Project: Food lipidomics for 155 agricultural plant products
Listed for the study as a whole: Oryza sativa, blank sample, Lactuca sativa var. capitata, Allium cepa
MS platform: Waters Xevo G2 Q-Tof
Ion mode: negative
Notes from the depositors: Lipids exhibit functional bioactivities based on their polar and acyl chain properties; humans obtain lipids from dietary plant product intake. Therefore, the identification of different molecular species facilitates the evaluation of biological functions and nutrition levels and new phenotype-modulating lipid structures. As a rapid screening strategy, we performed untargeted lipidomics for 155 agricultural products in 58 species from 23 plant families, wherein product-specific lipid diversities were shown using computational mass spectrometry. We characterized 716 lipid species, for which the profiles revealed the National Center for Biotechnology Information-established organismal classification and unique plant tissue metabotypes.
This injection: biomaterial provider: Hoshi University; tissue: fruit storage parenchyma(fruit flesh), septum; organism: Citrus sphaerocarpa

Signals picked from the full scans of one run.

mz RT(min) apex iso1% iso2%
106.039 6.99 2.5e2 - -
182.833 6.99 1.1e2 - -
673.474 6.99 2.9e2 - -
753.550 6.99 1.8e2 - -
159.978 7.00 2.8e2 - -
318.721 7.00 1.8e2 - -
123.055 7.00 1.7e2 - -
883.717 7.00 1.5e2 - -
791.408 7.01 1.3e2 - -
322.716 7.01 5.0e2 - -
148.051 7.01 2.1e2 - -
669.455 7.02 5.1e2 - -
130.039 7.02 4.6e2 - -
320.714 7.02 4.0e2 - -
101.937 7.02 2.2e2 - -
115.002 7.02 2.1e2 - -
734.473 7.03 2.0e2 - -
691.438 7.03 1.2e2 - -
696.467 7.04 4.0e2 - -
107.024 7.04 2.1e2 - -
134.039 7.04 1.5e2 - -
324.711 7.04 2.5e2 - -
187.943 7.04 2.1e2 - -
200.857 7.04 1.5e2 - -
699.501 7.04 3.3e2 - -
755.555 7.05 2.0e2 - -
669.445 7.05 3.9e2 - -
162.892 7.05 2.7e2 - -
129.020 7.05 2.0e2 - -
672.473 7.06 5.9e2 45 -
139.007 7.06 1.3e2 - -
732.443 7.07 1.5e2 - -
698.489 7.07 2.2e2 - -
734.455 7.07 2.1e2 - -
123.055 7.07 2.0e2 - -
101.934 7.07 1.7e2 - -
693.455 7.08 4.2e2 66 -
136.050 7.08 2.2e2 - -
670.454 7.08 1.3e2 - -
616.544 7.09 2.3e2 - -
127.053 7.09 2.0e2 - -
138.019 7.10 2.2e2 - -
134.897 7.10 1.3e2 - -
573.526 7.10 3.4e2 - -
192.026 7.10 1.5e2 - -
144.884 7.10 5.4e2 - -
1447.961 7.10 3.4e2 - -
137.040 7.10 2.4e2 - -
146.879 7.10 1.0e2 - -
673.501 7.11 1.8e2 - -
300.207 7.11 1.4e2 - -
915.731 7.12 3.5e2 - -
134.037 7.12 2.2e2 - -
130.038 7.12 2.0e2 - -
793.432 7.12 1.5e2 - -
669.453 7.13 4.3e2 - -
942.752 7.13 2.1e2 - -
144.880 7.13 2.9e2 - -
693.460 7.13 2.6e2 - -
1423.988 7.13 9.9e1 - -
134.894 7.14 2.5e2 - -
120.054 7.14 1.0e2 - -
319.216 7.14 1.3e2 - -
941.751 7.14 3.9e2 - -
320.720 7.15 4.4e2 - -
299.197 7.15 4.1e2 - -
1449.954 7.15 1.6e2 - -
300.202 7.15 1.5e2 - -
669.459 7.16 4.9e2 46 -
732.449 7.16 1.4e2 - -
322.711 7.16 3.0e2 - -
324.716 7.16 3.0e2 - -
148.047 7.16 1.1e2 - -
697.484 7.16 3.9e2 - -
197.807 7.16 1.3e2 - -
182.837 7.16 1.0e2 - -
109.039 7.17 4.8e2 - -
699.507 7.17 3.6e2 - -
344.195 7.17 1.8e2 - -
129.018 7.17 1.2e2 - -
1423.966 7.18 3.6e2 - -
195.811 7.18 1.8e2 - -
121.040 7.18 2.5e2 - -
197.811 7.18 2.2e2 - -
133.014 7.19 4.2e2 - -
696.465 7.20 4.6e2 - -
144.882 7.20 4.1e2 - -
106.042 7.20 4.0e2 - -
123.055 7.20 2.6e2 - -
159.977 7.20 2.0e2 - -
300.204 7.20 1.5e2 - -
756.441 7.21 2.0e2 - -
1449.978 7.21 2.9e2 - -
693.444 7.21 2.3e2 - -
192.023 7.21 1.9e2 - -
324.716 7.21 1.5e2 - -
121.042 7.22 3.9e2 - -
101.930 7.22 1.7e2 - -
173.007 7.22 1.2e2 - -
134.036 7.23 2.8e2 - -
101.937 7.23 2.8e2 - -
129.017 7.23 1.5e2 - -
405.031 7.23 1.5e2 - -
183.948 7.23 1.2e2 - -
1450.003 7.24 4.2e2 - -
182.838 7.24 1.7e2 - -
142.884 7.24 2.3e2 - -
1423.972 7.24 1.6e2 - -
115.001 7.24 1.4e2 - -
155.950 7.24 1.1e2 - -
1447.991 7.24 1.0e2 - -
693.459 7.25 3.5e2 - -
115.006 7.25 1.3e2 - -
694.448 7.25 1.3e2 - -
173.012 7.25 9.9e1 - -
286.761 7.25 1.6e2 - -
299.201 7.26 4.4e2 - -
137.011 7.26 1.6e2 - -
1449.978 7.26 2.0e2 - -
694.460 7.26 1.7e2 - -
231.927 7.26 1.1e2 - -
192.021 7.27 2.9e2 - -
221.840 7.27 1.2e2 - -
144.880 7.27 2.6e2 - -
115.002 7.27 2.1e2 - -
1423.955 7.28 1.7e2 - -
756.453 7.28 1.1e2 - -
129.017 7.28 1.7e2 - -
107.026 7.29 1.6e2 - -
318.721 7.29 1.0e2 - -
698.479 7.29 4.2e2 - -
672.476 7.29 4.7e2 - -
159.980 7.29 2.7e2 - -
674.478 7.29 1.7e2 - -
669.457 7.30 5.4e2 - -
322.715 7.30 3.5e2 - -
183.941 7.30 1.0e2 - -
299.205 7.30 5.7e2 - -
111.003 7.30 5.0e2 - -
797.430 7.30 3.1e2 - -
123.056 7.30 2.7e2 - -
699.486 7.30 2.6e2 - -
173.008 7.31 3.3e2 - -
142.880 7.31 2.5e2 - -
693.470 7.31 4.2e2 - -
696.485 7.31 2.4e2 - -
187.941 7.31 2.2e2 - -
693.446 7.32 2.5e2 - -
146.878 7.32 2.0e2 - -
144.877 7.32 1.3e2 - -
221.846 7.33 1.6e2 - -
783.597 7.33 3.7e2 - -
142.884 7.33 2.6e2 - -
137.038 7.33 1.6e2 - -
195.805 7.33 1.0e2 - -
285.943 7.34 1.5e2 - -
144.882 7.34 4.5e2 - -
673.478 7.34 2.4e2 - -
587.475 7.34 2.7e2 - -
698.492 7.35 2.8e2 - -
148.055 7.35 1.6e2 - -
286.757 7.35 1.1e2 - -
160.980 7.35 2.1e2 - -
109.041 7.36 5.1e2 - -
672.469 7.36 5.0e2 - -
693.453 7.36 3.3e2 - -
101.935 7.36 1.6e2 - -
144.885 7.37 4.3e2 - -
699.489 7.37 4.3e2 - -
320.717 7.37 4.2e2 - -
673.489 7.37 2.6e2 - -
756.455 7.37 1.5e2 - -
674.485 7.38 2.5e2 - -
192.022 7.38 3.3e2 - -
322.721 7.38 3.1e2 - -
115.001 7.38 1.1e2 - -
698.495 7.39 1.7e2 - -
136.047 7.39 1.6e2 - -
612.549 7.39 3.2e2 - -
134.893 7.39 2.0e2 - -
137.006 7.39 1.5e2 - -
173.008 7.39 1.3e2 - -
1425.996 7.39 1.4e2 - -
123.053 7.39 1.2e2 - -
669.458 7.40 5.0e2 - -
101.931 7.40 2.4e2 - -
318.715 7.40 1.5e2 - -
144.881 7.40 2.7e2 - -
673.475 7.40 2.4e2 - -
734.473 7.40 1.6e2 - -
219.844 7.40 1.1e2 - -
133.014 7.41 5.0e2 - -
101.935 7.42 2.1e2 - -
485.279 7.42 1.9e2 - -
159.978 7.42 1.8e2 - -
138.021 7.42 1.1e2 - -
157.047 7.42 1.6e2 - -
322.714 7.42 4.9e2 - -
670.460 7.42 2.0e2 - -
106.043 7.42 1.2e2 - -
145.049 7.43 1.0e2 - -
133.038 7.43 2.0e2 - -
197.808 7.43 1.5e2 - -
109.043 7.44 5.2e2 - -
299.200 7.44 5.1e2 - -
696.465 7.44 4.0e2 - -
734.460 7.44 2.8e2 - -
1425.952 7.45 2.9e2 - -
221.842 7.45 1.3e2 - -
197.804 7.45 1.2e2 - -
322.719 7.46 3.7e2 - -
134.038 7.46 1.6e2 - -
672.467 7.46 5.6e2 - -
144.881 7.46 5.5e2 - -
138.021 7.46 1.4e2 - -
106.039 7.47 3.0e2 - -
699.497 7.47 2.0e2 - -
121.043 7.47 1.8e2 - -
192.027 7.48 3.0e2 - -
669.457 7.48 2.8e2 - -
136.052 7.48 1.7e2 - -
693.453 7.48 2.7e2 - -
756.437 7.48 1.8e2 - -
780.441 7.49 1.1e2 - -
199.806 7.49 1.3e2 - -
299.203 7.50 5.6e2 - -
115.003 7.50 3.7e2 - -
133.016 7.50 3.7e2 - -
694.463 7.51 2.6e2 - -
148.051 7.51 1.5e2 - -
670.453 7.51 1.4e2 - -
123.057 7.52 2.0e2 - -
783.602 7.52 1.6e2 - -
299.206 7.52 4.0e2 - -
127.052 7.52 1.2e2 - -
142.883 7.53 3.0e2 - -
320.714 7.53 2.2e2 - -
943.771 7.53 4.1e2 - -
673.479 7.53 2.8e2 - -
297.979 7.53 9.9e1 - -
159.974 7.54 1.9e2 - -
318.721 7.54 1.9e2 - -
106.043 7.54 1.7e2 - -
669.448 7.55 4.4e2 - -
696.483 7.55 2.2e2 - -
144.929 7.55 1.6e2 - -
133.015 7.55 4.5e2 - -
134.894 7.55 2.4e2 - -
139.009 7.55 1.3e2 - -
485.285 7.56 1.8e2 - -
698.475 7.56 2.5e2 71 -
756.451 7.56 1.2e2 - -
219.847 7.56 2.8e2 - -
134.897 7.57 2.0e2 - -
146.966 7.57 1.8e2 - -
136.052 7.58 2.4e2 - -
124.053 7.58 1.2e2 - -
322.719 7.59 3.2e2 - -
169.875 7.59 2.9e2 - -
669.448 7.59 3.3e2 - -
734.465 7.59 2.9e2 - -
160.976 7.59 1.5e2 - -
320.720 7.60 3.6e2 - -
699.501 7.60 4.6e2 - -
187.938 7.60 2.0e2 - -
130.044 7.61 1.6e2 - -
697.497 7.62 3.7e2 - -
146.967 7.62 1.9e2 - -
885.469 7.62 1.7e2 - -
173.011 7.62 1.7e2 - -
129.017 7.62 1.6e2 - -
758.465 7.62 1.6e2 - -
780.461 7.62 1.2e2 - -
322.721 7.63 3.1e2 - -
318.719 7.63 2.4e2 - -
106.041 7.63 2.4e2 - -
698.467 7.63 1.0e2 - -
669.455 7.64 3.8e2 - -
146.969 7.64 2.0e2 - -
133.014 7.65 3.2e2 - -
137.038 7.65 1.1e2 - -
137.008 7.66 2.7e2 - -
101.938 7.66 1.4e2 - -
146.882 7.66 1.2e2 - -
669.448 7.66 3.4e2 - -
182.862 7.66 1.1e2 - -
693.452 7.66 3.8e2 - -
182.840 7.67 3.6e2 - -
673.482 7.67 2.7e2 - -
197.809 7.68 3.9e2 - -
142.879 7.68 3.0e2 - -
780.451 7.68 1.5e2 - -
183.952 7.68 1.2e2 - -
698.475 7.69 2.4e2 - -
696.466 7.69 5.5e2 - -
669.458 7.69 5.4e2 - -
101.934 7.69 2.0e2 - -
133.040 7.69 1.3e2 - -
159.976 7.69 1.3e2 - -
144.884 7.71 3.0e2 - -
693.437 7.71 2.9e2 - -
320.716 7.71 2.0e2 - -
115.002 7.71 3.0e2 - -
699.492 7.72 2.1e2 - -
195.808 7.72 1.3e2 - -
121.041 7.72 1.6e2 - -
137.029 7.72 1.5e2 - -
672.464 7.73 3.5e2 - -
129.024 7.73 1.5e2 - -
135.023 7.73 1.5e2 - -
137.037 7.73 1.1e2 - -
130.043 7.73 2.8e2 - -
123.059 7.73 1.7e2 - -
187.940 7.73 1.5e2 - -
107.024 7.73 1.4e2 - -
299.202 7.74 5.2e2 - -
142.041 7.74 1.2e2 - -
734.463 7.74 2.8e2 - -
673.489 7.74 2.0e2 - -
669.446 7.74 4.5e2 - -
136.054 7.74 1.4e2 - -
139.008 7.74 1.2e2 - -
115.005 7.74 1.2e2 - -
318.720 7.74 1.2e2 - -
320.729 7.75 2.7e2 - -
756.449 7.75 1.9e2 - -
485.284 7.75 1.7e2 - -
146.964 7.75 1.1e2 - -
297.975 7.75 1.2e2 - -
162.893 7.76 3.4e2 - -
448.992 7.76 1.7e2 - -
288.752 7.76 1.0e2 - -
169.872 7.76 1.4e2 - -
673.475 7.77 4.5e2 - -
693.443 7.77 2.3e2 - -
756.460 7.77 2.1e2 - -
780.442 7.77 1.2e2 - -
195.806 7.78 1.7e2 - -
300.205 7.78 1.3e2 - -
148.051 7.78 1.1e2 - -
697.483 7.78 5.7e2 - -
187.944 7.78 2.7e2 - -
197.809 7.79 2.3e2 - -
146.875 7.79 2.1e2 - -
129.019 7.79 1.7e2 - -
755.558 7.79 1.2e2 - -
109.040 7.79 3.8e2 - -
106.041 7.79 1.5e2 - -
863.691 7.79 3.1e2 - -
320.716 7.80 3.6e2 - -
758.463 7.80 1.3e2 - -
116.930 7.80 1.3e2 - -
142.883 7.80 2.9e2 - -
159.977 7.80 2.4e2 - -
862.696 7.81 5.8e2 - -
864.687 7.81 1.8e2 - -
670.461 7.82 2.9e2 - -
134.037 7.82 1.6e2 - -
195.817 7.83 2.1e2 - -
142.039 7.83 5.8e2 - -
136.053 7.83 1.3e2 - -
299.201 7.83 3.8e2 - -
192.032 7.83 2.6e2 - -
180.860 7.83 1.5e2 - -
300.201 7.84 2.3e2 - -
144.883 7.84 3.9e2 - -
699.484 7.84 1.8e2 - -
160.896 7.84 1.4e2 - -
123.055 7.85 2.4e2 - -
696.467 7.86 4.9e2 - -
146.879 7.86 1.1e2 - -
187.939 7.86 4.5e2 - -
784.596 7.87 1.8e2 - -
669.454 7.88 3.6e2 - -
101.936 7.88 1.5e2 - -
672.464 7.88 4.7e2 60 -
219.853 7.88 2.6e2 - -
159.973 7.88 2.0e2 - -
173.007 7.88 1.6e2 - -
750.630 7.89 3.9e2 - -
197.810 7.89 1.9e2 - -
109.042 7.89 4.3e2 - -
697.471 7.89 3.6e2 - -
142.881 7.89 3.4e2 - -
127.052 7.89 2.2e2 - -
133.013 7.90 2.9e2 - -
134.036 7.90 2.1e2 - -
694.455 7.91 3.7e2 - -
160.892 7.91 2.8e2 - -
137.034 7.91 1.7e2 - -
669.451 7.91 4.5e2 - -
101.933 7.91 1.6e2 - -
699.499 7.91 1.6e2 - -
197.806 7.91 2.8e2 - -
148.053 7.91 2.1e2 - -
698.480 7.92 3.4e2 - -
670.453 7.92 2.8e2 - -
219.845 7.92 1.4e2 - -
221.841 7.92 1.4e2 - -
758.469 7.93 2.3e2 - -
